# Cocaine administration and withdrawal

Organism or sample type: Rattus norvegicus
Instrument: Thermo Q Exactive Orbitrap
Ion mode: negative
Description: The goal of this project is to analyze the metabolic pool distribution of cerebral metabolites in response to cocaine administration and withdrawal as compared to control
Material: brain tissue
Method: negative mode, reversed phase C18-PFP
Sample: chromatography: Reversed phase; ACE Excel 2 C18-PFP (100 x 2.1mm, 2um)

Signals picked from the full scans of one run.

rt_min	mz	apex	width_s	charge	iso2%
3.46	937.8	1.4e4	3	-	-
3.46	596.4	1.3e4	4	-	-
3.46	381.3	1.0e4	2	-	-
3.46	867.3	8.5e3	2	-	-
3.46	866.5	8.5e3	2	-	-
3.46	905.9	8.3e3	3	-	-
3.46	906.7	8.1e3	2	1	-
3.46	373.3	5.8e3	3	-	-
3.47	936.6	1.4e4	3	-	-
3.47	596.8	1.3e4	2	-	-
3.47	883.0	9.1e3	4	-	-
3.47	947.5	7.3e3	2	-	-
3.47	850.5	5.4e3	5	-	-
3.47	926.0	5.4e3	3	1	-
3.48	836.5	1.4e4	2	-	-
3.48	433.2	1.2e4	2	1	-
3.48	893.9	8.0e3	1	-	-
3.48	765.7	6.0e3	2	1	-
3.48	493.3	1.6e4	2	1	-
3.48	956.6	9.3e3	5	-	-
3.48	386.3	9.1e3	3	-	-
3.48	491.3	6.9e3	3	1	-
3.48	350.3	5.9e3	2	-	-
3.49	956.3	8.9e3	5	-	-
3.49	708.6	8.6e3	2	1	-
3.50	996.2	1.2e4	4	1	-
3.50	195.1	1.0e4	4	-	-
3.50	976.8	9.1e3	2	1	-
3.50	323.2	5.9e3	3	-	-
3.50	914.2	5.9e3	4	-	-
3.51	801.7	3.4e4	2	-	-
3.51	239.0	1.0e4	4	-	-
3.51	914.7	5.9e3	3	-	-
3.52	802.2	2.0e4	3	-	-
3.52	467.1	5.4e3	2	1	-
3.52	372.3	6.6e3	2	-	-
3.53	415.2	1.5e4	2	1	-
3.53	946.5	6.0e3	3	-	-
3.54	207.1	1.3e4	2	1	-
3.54	708.6	7.9e3	2	-	-
3.54	437.2	5.8e3	2	1	-
3.55	922.3	8.1e3	1	1	-
3.55	377.1	6.1e3	2	-	-
3.56	960.0	1.4e4	3	1	-
3.56	344.2	7.5e3	2	-	-
3.56	971.1	5.9e3	3	1	-
3.57	959.6	2.1e4	4	1	12
3.57	375.1	1.5e4	2	1	-
3.57	970.4	7.7e3	4	-	-
3.57	639.3	6.6e3	3	-	-
3.59	250.3	5.9e3	3	-	-
3.60	527.0	2.0e4	2	1	13
3.60	487.3	1.6e4	2	1	-
3.60	473.4	1.2e4	2	1	-
3.60	489.4	7.1e3	3	-	-
3.60	301.2	5.9e3	2	1	-
3.61	910.0	6.4e3	3	-	-
3.61	909.2	5.9e3	2	-	-
3.62	457.2	2.6e4	2	1	16
3.62	865.2	1.4e4	2	-	-
3.62	876.8	7.0e3	2	-	-
3.62	995.6	6.5e3	6	-	-
3.62	917.5	6.2e3	4	-	-
3.62	991.8	5.6e3	5	-	-
3.63	997.2	6.9e3	5	-	-
3.63	847.4	6.7e3	4	-	-
3.63	880.1	6.5e3	2	-	-
3.64	794.7	1.9e4	3	1	10
3.64	996.7	1.1e4	5	-	-
3.64	994.9	7.3e3	3	-	-
3.64	993.1	6.5e3	4	-	-
3.64	742.3	6.3e3	3	1	-
3.65	981.8	8.7e3	3	1	-
3.65	428.3	7.7e3	6	-	-
3.65	936.4	5.8e3	4	1	-
3.66	410.3	1.8e4	4	-	-
3.66	271.0	1.4e4	2	1	-
3.66	927.0	1.3e4	3	1	-
3.66	411.3	1.3e4	2	1	-
3.66	937.8	7.5e3	5	-	-
3.66	648.3	5.8e3	3	1	-
3.68	836.8	1.7e4	2	1	-
3.68	903.4	1.6e4	2	1	-
3.68	926.4	1.1e4	4	-	-
3.68	243.2	5.3e3	5	-	-
3.69	408.2	1.2e4	2	1	-
3.69	669.3	8.2e3	3	1	-
3.69	986.4	6.8e3	4	-	-
3.69	934.6	6.2e3	5	-	-
3.69	250.9	5.9e3	16	-	-
3.70	143.1	1.9e4	9	-	-
3.70	836.5	8.0e3	3	1	-
3.70	933.7	1.3e4	3	1	-
3.70	197.1	1.1e4	2	-	-
3.70	405.3	7.2e3	4	-	-
3.70	938.4	6.9e3	7	-	-
3.70	932.0	6.1e3	3	-	-
3.70	575.3	5.9e3	3	-	-
3.70	486.3	5.4e3	3	-	-
3.71	934.1	8.1e3	4	1	-
3.72	983.1	6.8e3	3	1	-
3.72	358.2	6.0e3	3	-	-
3.73	720.3	7.3e3	2	-	-
3.73	959.2	7.0e3	4	-	-
3.73	846.5	6.7e3	2	-	-
3.73	721.4	6.3e3	3	-	-
3.73	932.6	5.7e3	2	-	-
3.74	879.3	2.1e4	2	1	-
3.74	890.0	6.7e3	3	1	-
3.75	905.5	1.4e4	4	1	-
3.75	981.8	5.5e3	4	-	-
3.76	241.1	2.3e4	2	1	-
3.77	496.2	5.6e3	4	1	-
3.78	902.2	1.0e4	3	-	-
3.78	902.7	8.1e3	5	-	-
3.78	250.7	7.5e3	4	-	-
3.78	502.3	6.7e3	3	-	-
3.79	984.8	3.1e4	3	-	-
3.79	991.0	1.4e4	4	1	-
3.79	850.8	1.0e4	3	-	-
3.79	198.2	9.6e3	2	-	-
3.79	397.1	8.8e3	2	1	-
3.79	330.2	8.2e3	2	-	-
3.79	996.6	8.1e3	4	-	-
3.79	387.2	5.9e3	2	-	-
3.80	980.3	3.6e4	3	1	-
3.81	869.6	9.6e3	3	1	-
3.81	995.5	8.0e3	4	-	-
3.81	789.5	7.2e3	3	1	-
3.83	501.1	6.7e3	2	-	-
3.83	281.2	1.4e4	3	-	-
3.83	479.3	1.2e4	3	1	-
3.83	228.2	1.0e4	4	-	-
3.83	843.6	8.2e3	3	-	-
3.85	494.2	1.1e4	2	1	-
3.85	601.4	1.1e4	2	1	15
3.85	334.3	5.6e3	3	-	-
3.86	998.7	3.4e4	3	1	-
3.86	364.2	9.9e3	2	1	-
3.86	249.1	6.1e3	3	-	-
3.87	317.2	1.0e4	2	1	-
3.87	363.2	5.5e3	2	-	-
3.88	346.1	1.9e4	2	1	-
3.88	570.3	1.5e4	2	1	20
3.88	808.2	1.1e4	3	-	-
3.88	477.4	2.7e4	2	1	-
3.88	499.2	1.3e4	2	1	-
3.88	307.1	7.6e3	2	-	-
3.89	513.3	1.3e4	2	1	-
3.90	430.4	7.5e3	4	-	-
3.90	411.4	7.1e3	3	1	-
3.90	493.3	5.4e3	3	-	-
3.91	250.7	2.5e4	2	-	-
3.91	447.3	5.9e3	2	-	-
3.92	269.1	2.3e4	2	1	-
3.92	228.2	9.7e3	3	-	-
3.92	596.9	8.1e3	3	-	-
3.92	373.4	6.4e3	2	-	-
3.93	483.2	1.2e4	2	1	-
3.93	852.1	1.2e4	3	-	-
3.93	918.7	7.2e3	2	-	-
3.96	991.6	1.3e4	5	1	-
3.96	393.2	6.3e3	3	1	-
3.96	993.3	6.2e3	4	-	-
3.96	991.8	2.6e4	4	1	-
3.96	265.0	1.7e4	2	1	-
3.97	980.5	2.4e4	5	-	-
3.97	264.3	5.5e3	5	-	-
3.98	242.2	1.6e4	2	1	-
3.98	274.1	1.1e4	2	-	-
3.99	897.5	5.8e3	2	1	-
3.99	895.6	5.4e3	3	-	-
4.00	298.2	8.9e3	2	-	-
4.00	444.3	1.1e4	2	-	-
4.00	356.8	6.0e3	3	-	-
4.01	557.3	2.4e4	3	1	13
4.01	350.3	5.7e3	4	-	-
4.03	282.2	7.1e3	2	-	-
4.04	940.8	1.3e4	3	-	-
4.04	939.7	8.1e3	2	-	-
4.05	332.1	3.2e4	2	1	-
4.05	442.2	8.8e3	2	-	-
4.05	438.1	6.5e3	3	-	-
4.06	250.6	9.6e3	4	-	-
4.06	297.4	5.7e3	2	-	-
4.07	253.1	9.8e3	3	-	-
4.07	317.1	7.8e3	2	-	-
4.07	155.2	1.9e4	2	-	-
4.07	204.1	7.2e3	2	-	-
4.07	377.3	6.6e3	2	-	-
4.07	456.2	5.5e3	3	-	-
4.07	873.3	5.4e3	3	1	-
4.08	914.3	7.1e3	2	-	-
4.09	984.2	1.4e4	2	-	-
4.09	410.3	8.3e3	3	-	-
4.09	334.4	6.2e3	4	-	-
4.10	271.2	1.3e4	2	-	-
4.10	313.3	7.3e3	2	-	-
4.10	984.5	6.6e3	5	-	-
4.10	720.8	6.4e3	2	-	-
